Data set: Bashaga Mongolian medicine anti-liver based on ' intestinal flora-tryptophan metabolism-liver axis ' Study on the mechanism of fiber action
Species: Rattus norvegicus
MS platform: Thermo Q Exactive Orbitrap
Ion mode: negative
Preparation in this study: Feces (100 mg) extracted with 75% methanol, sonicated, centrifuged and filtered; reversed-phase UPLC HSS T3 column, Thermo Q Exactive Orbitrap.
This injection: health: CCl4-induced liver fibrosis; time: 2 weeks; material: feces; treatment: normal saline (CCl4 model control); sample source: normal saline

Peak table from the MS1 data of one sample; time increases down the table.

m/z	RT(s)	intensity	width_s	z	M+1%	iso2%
138.8889	740	6.6e4	21	-	-	-
107.0237	740	6.3e4	34	-	-	-
143.9210	740	5.1e4	15	-	-	-
194.0100	740	5.1e4	26	-	-	-
136.0141	740	5.0e4	30	-	-	-
730.8126	740	4.8e4	34	-	-	-
158.0348	740	4.1e4	13	-	-	-
226.9939	740	3.5e4	26	-	-	-
124.9538	740	2.5e4	28	-	-	-
166.0401	740	2.4e4	15	-	-	-
199.0254	742	1.1e5	30	-	-	-
243.9949	742	6.1e4	19	-	-	-
233.9474	742	5.5e4	36	-	-	-
232.8805	742	5.3e4	13	-	-	-
236.8516	742	2.5e4	19	-	-	-
230.9859	742	2.4e4	32	-	-	-
249.9195	745	2.3e5	28	-	-	-
469.8860	745	2.3e5	58	-	-	-
159.9181	745	2.1e5	36	-	-	-
247.8987	745	1.7e5	51	-	-	-
326.8343	745	1.6e5	43	-	-	-
235.8434	745	1.3e5	34	-	-	-
230.8809	745	2.9e4	13	-	-	-
248.8934	747	2.9e5	53	-	-	-
573.8575	747	8.5e4	21	-	-	-
894.7725	747	5.6e4	34	-	-	-
258.9430	747	3.0e4	23	-	-	-
163.9397	747	3.0e4	13	-	-	-
374.8801	747	2.6e4	15	-	-	-
116.9299	749	1.0e5	30	-	-	-
303.8838	749	9.8e4	23	-	-	-
202.9055	749	5.8e4	15	-	-	-
351.9618	749	2.1e4	9	-	-	-
482.8389	749	2.1e4	24	-	-	-
165.9340	751	3.6e5	51	-	-	-
909.7202	751	1.2e5	23	-	-	-
994.6988	751	8.6e4	9	-	-	-
397.8617	751	4.5e4	23	-	-	-
189.9343	751	3.0e4	26	-	-	-
201.8631	751	2.9e4	19	-	-	-
241.8489	751	2.6e4	15	-	-	-
229.9067	751	2.1e4	19	-	-	-
739.7661	753	2.2e5	21	-	-	-
824.7432	753	1.4e5	28	-	-	-
737.7231	753	1.1e5	28	-	-	-
163.9110	753	1.1e5	49	-	-	-
177.9076	753	7.7e4	28	-	-	-
663.7232	753	7.1e4	11	-	-	-
200.9540	753	6.3e4	11	-	-	-
907.6778	753	6.2e4	19	-	-	-
144.9164	753	6.0e4	17	-	-	-
328.8303	753	5.9e4	13	-	-	-
166.9342	753	4.8e4	28	-	-	-
818.7296	753	4.3e4	15	-	-	-
603.4630	753	2.4e4	19	-	-	-
118.9256	755	1.7e5	23	-	-	-
261.8388	755	1.4e5	30	-	-	-
315.8785	755	1.1e5	30	-	-	-
822.6993	755	7.3e4	17	-	-	-
163.9168	755	5.2e4	36	-	-	-
146.9207	757	2.2e5	11	-	-	-
408.7909	757	1.1e5	32	-	-	-
511.2732	757	8.9e4	15	-	-	-
598.9168	757	7.1e4	15	-	-	-
992.6534	757	6.5e4	13	-	-	-
233.8250	757	1.7e4	15	-	-	-
654.7887	759	3.7e5	32	1	14	-
115.9151	759	2.0e5	58	-	-	-
299.7762	759	1.1e5	17	-	-	-
624.9156	759	5.1e4	21	-	-	-
203.8567	759	5.0e4	19	-	-	-
228.8533	759	4.9e4	24	-	-	-
183.8551	759	1.8e4	15	-	-	-
100.9596	762	2.9e5	22	-	-	-
106.0397	762	2.0e5	11	-	-	-
116.9234	762	1.2e5	28	-	-	-
199.8638	762	6.5e4	28	-	-	-
329.8267	762	4.0e4	30	-	-	-
652.7460	764	1.5e5	26	1	31	-
183.9159	764	7.0e4	17	-	-	-
399.7013	764	6.3e4	17	-	-	-
578.7457	764	6.2e4	11	-	-	-
439.3792	764	5.6e4	9	-	-	-
312.8841	764	4.4e4	26	-	-	-
567.7687	766	1.8e5	28	-	-	-
232.8251	766	1.6e5	24	-	-	-
244.8485	766	1.5e5	32	-	-	-
253.7936	766	1.2e5	24	-	-	-
200.8853	766	1.0e5	22	-	-	-
202.8624	766	7.7e4	15	-	-	-
493.7683	766	6.4e4	22	-	-	-
650.7029	766	5.1e4	22	-	-	-
219.8246	766	4.8e4	19	-	-	-
245.8486	766	4.6e4	15	-	-	-
383.7067	766	4.5e4	11	-	-	-
483.7913	766	4.1e4	26	-	-	-
283.7813	766	3.9e4	21	-	-	-
197.8559	766	2.3e4	15	-	-	-
300.7762	766	2.1e4	13	-	-	-
235.8197	768	4.0e5	24	-	-	-
437.3636	768	3.5e5	11	-	-	-
199.8503	768	3.0e5	28	-	-	-
411.3480	768	2.1e5	13	1	36	-
218.8244	768	2.0e5	9	-	-	-
237.8168	768	1.0e5	24	-	-	-
484.3179	768	8.4e4	22	-	-	-
220.8216	768	8.1e4	13	-	-	-
187.9285	768	5.6e4	11	-	-	-
144.9162	768	5.5e4	13	-	-	-
238.8151	768	4.4e4	19	-	-	-
178.8432	770	1.5e5	15	-	-	-
115.8860	770	9.9e4	41	-	-	-
100.9245	770	4.5e4	11	-	-	-
220.8458	772	6.8e4	19	-	-	-
